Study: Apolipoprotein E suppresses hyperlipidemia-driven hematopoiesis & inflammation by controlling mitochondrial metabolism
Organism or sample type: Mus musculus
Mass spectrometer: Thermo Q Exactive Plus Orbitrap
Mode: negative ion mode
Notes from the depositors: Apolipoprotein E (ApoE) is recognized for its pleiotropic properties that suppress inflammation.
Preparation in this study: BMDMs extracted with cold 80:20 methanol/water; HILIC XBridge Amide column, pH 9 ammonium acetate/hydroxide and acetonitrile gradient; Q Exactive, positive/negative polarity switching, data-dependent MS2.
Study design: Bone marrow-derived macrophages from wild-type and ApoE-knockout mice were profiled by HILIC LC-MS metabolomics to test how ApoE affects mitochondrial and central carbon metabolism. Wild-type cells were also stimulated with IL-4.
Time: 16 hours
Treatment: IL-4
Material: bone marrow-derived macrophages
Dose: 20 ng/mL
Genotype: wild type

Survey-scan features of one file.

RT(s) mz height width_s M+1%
486 186.0177 1.1e5 17 -
486 166.0279 9.3e4 13 -
486 211.9313 8.7e4 10 -
486 104.0353 7.1e4 30 -
488 115.0402 1.2e6 51 -
488 137.0358 8.6e5 18 -
488 255.8224 6.0e5 27 -
488 151.0614 2.2e5 15 -
488 259.8163 1.9e5 25 -
488 299.8666 1.3e5 22 -
488 221.9766 1.2e5 8 -
488 171.8317 1.1e5 12 -
488 213.0173 1.1e5 18 -
488 206.0026 1.1e5 10 -
488 202.1168 1.1e5 22 -
488 152.9961 1.0e5 12 -
488 237.0902 9.3e4 12 -
488 230.0472 8.9e4 10 -
488 269.1033 7.3e4 15 -
488 241.1085 6.8e4 13 -
488 174.0773 6.1e4 22 -
489 116.9287 4.6e5 38 -
489 111.0201 2.7e5 68 -
489 191.0564 2.3e5 17 -
489 221.0821 2.1e5 7 -
489 113.0610 8.7e4 22 -
489 140.0355 6.1e4 32 -
491 149.0610 9.2e5 8 -
491 159.0108 8.8e5 5 -
491 173.0265 6.3e5 7 -
491 171.1029 5.3e5 68 -
491 152.0487 3.9e5 13 -
491 110.9855 3.2e5 8 -
491 143.0716 2.9e5 55 -
491 159.1029 2.5e5 55 -
491 236.9530 1.7e5 23 -
491 167.8374 1.4e5 8 -
491 243.0460 1.3e5 38 -
491 100.0040 9.2e4 30 -
491 278.0106 8.4e4 27 -
491 191.0352 8.4e4 8 -
491 127.0767 6.9e4 22 -
491 160.0076 6.6e4 12 -
493 83.0255 5.6e5 50 -
493 173.1185 4.7e5 68 -
493 158.9393 2.8e5 30 -
493 134.0474 2.6e5 74 -
493 98.9668 2.3e5 25 -
493 122.0249 1.6e5 58 -
493 114.9364 1.4e5 20 -
493 154.0457 1.3e5 13 -
493 89.0160 1.1e5 15 -
494 176.0931 4.5e5 13 -
494 175.0251 3.6e5 8 -
494 203.0564 2.4e5 8 -
494 209.0492 2.1e5 15 -
494 287.1139 1.4e5 20 -
494 99.0451 1.2e5 8 -
494 326.1252 8.7e4 18 -
494 215.0554 8.2e4 22 -
494 116.9346 6.5e4 10 -
494 284.0413 5.8e4 8 -
494 129.0922 5.3e4 10 -
496 96.9697 7.0e5 25 -
496 89.0225 3.7e5 15 -
496 157.0871 2.7e5 71 -
496 135.9711 2.6e5 32 -
496 72.9933 1.6e5 46 -
496 239.0234 1.4e5 13 -
498 136.9913 1.8e5 28 -
498 185.1185 1.6e5 66 -
498 114.9209 1.3e5 28 -
498 319.1402 5.3e4 10 -
499 215.1517 1.4e5 17 -
499 283.0299 1.4e5 22 -
499 143.0214 1.4e5 40 -
499 217.0191 1.1e5 12 -
501 215.0439 4.3e5 20 -
501 367.1059 3.0e5 13 -
501 125.9003 2.3e5 22 -
501 223.0203 1.6e5 32 -
501 215.0470 1.6e5 18 -
501 230.0306 9.9e4 25 -
501 299.0063 9.2e4 23 -
501 130.0928 8.0e4 23 -
501 338.0565 6.9e4 10 -
503 156.9126 9.9e5 73 -
503 164.0720 6.4e5 64 -
503 158.9102 5.7e5 48 -
503 242.0521 3.5e5 18 -
503 112.9226 3.0e5 66 -
503 238.0252 2.5e5 15 -
503 234.9759 1.4e5 25 -
503 127.8976 1.2e5 33 -
503 137.9913 1.0e5 27 -
503 205.0529 8.4e4 15 -
503 366.1100 7.5e4 8 -
504 215.0415 3.5e5 17 -
504 156.0016 2.9e5 37 -
504 216.0432 2.6e5 15 -
504 112.0406 1.6e5 56 -
504 214.7027 1.5e5 17 -
504 214.9162 1.5e5 20 -
504 232.0099 1.2e5 13 -
504 94.9807 1.2e5 37 -
504 240.0225 9.4e4 12 -
504 215.0685 8.1e4 17 -
504 96.0092 6.8e4 18 -
504 273.1710 5.8e4 13 -
506 138.9878 3.0e5 30 -
506 116.0753 2.9e5 17 -
506 132.9675 1.5e5 13 -
506 274.0611 1.4e5 13 -
506 210.0044 1.2e5 12 -
506 197.0128 1.1e5 12 -
506 141.0224 1.1e5 25 -
506 214.7078 7.2e4 12 -
506 214.9961 6.7e4 15 -
508 245.0435 7.3e5 10 -
508 123.9022 6.7e5 37 -
508 144.0303 5.5e5 15 -
508 262.0698 3.6e5 15 -
508 125.9003 2.5e5 10 -
508 174.0306 2.4e5 15 -
508 247.0404 2.3e5 8 -
508 190.9706 1.9e5 42 -
508 203.0234 1.7e5 23 -
508 89.0479 1.5e5 21 -
508 120.0352 1.5e5 56 -
508 192.9674 1.4e5 37 -
508 202.0263 1.4e5 25 -
508 158.1187 1.1e5 13 -
508 235.9738 8.7e4 15 -
508 185.0458 7.8e4 12 -
509 126.0198 4.5e5 13 -
509 276.0546 2.6e5 13 -
509 116.0251 2.3e5 15 -
509 116.1056 1.3e5 20 -
509 185.0126 1.0e5 15 -
509 132.0304 9.0e4 35 -
509 116.0853 8.7e4 13 -
509 399.0973 8.4e4 10 -
509 191.1079 5.4e4 22 -
511 360.1306 7.6e5 7 -
511 166.0293 6.8e5 15 -
511 253.9994 5.3e5 17 10
511 212.0598 4.8e5 12 -
511 89.0277 3.8e5 13 -
511 227.0595 3.5e5 5 -
511 172.9582 3.3e5 22 -
511 299.0988 2.6e5 7 -
511 115.9428 1.5e5 8 -
511 88.9381 1.4e5 12 -
511 248.9734 1.1e5 40 -
513 161.0457 1.3e6 23 -
513 113.0246 8.9e5 20 -
513 71.0140 8.6e5 22 -
513 101.0244 8.4e5 45 -
513 143.0351 7.6e5 27 -
513 236.0962 6.1e5 5 -
513 360.1070 4.0e5 7 -
513 304.0712 4.0e5 5 -
513 88.9368 2.7e5 17 -
513 146.0824 2.7e5 8 -
513 295.0858 2.6e5 8 -
513 124.0405 2.6e5 40 -
513 331.0627 2.3e5 5 -
513 196.9944 1.0e5 22 -
513 125.0246 9.0e4 38 -
513 211.0017 8.4e4 25 -
513 258.0834 8.4e4 10 -
513 232.9793 7.9e4 22 -
513 335.1019 7.3e4 7 -
513 202.1088 6.7e4 12 -
513 128.1862 6.4e4 17 -
514 322.1332 1.2e6 7 -
514 278.0439 1.0e6 10 6
514 190.0045 9.2e5 12 -
514 168.0668 9.2e5 8 -
514 358.1100 9.0e5 7 -
514 215.0151 7.7e5 10 -
514 271.1067 6.5e5 8 -
514 239.0774 4.8e5 22 -
514 88.0044 3.8e5 65 -
514 272.0728 3.6e5 7 -
514 217.0118 3.6e5 8 -
514 115.9410 3.5e5 7 -
514 376.0216 2.4e5 8 -
514 244.0596 2.3e5 5 -
514 117.0689 2.2e5 17 -
514 209.0669 2.2e5 10 -
514 116.1179 1.8e5 15 -
514 148.9416 1.5e5 13 -
514 114.9364 1.3e5 17 -
514 180.0380 1.2e5 20 -
514 218.0224 1.2e5 13 -
514 296.0523 1.1e5 10 -
514 301.1409 1.1e5 20 -
514 181.0352 9.5e4 23 -
514 149.9947 9.0e4 42 -
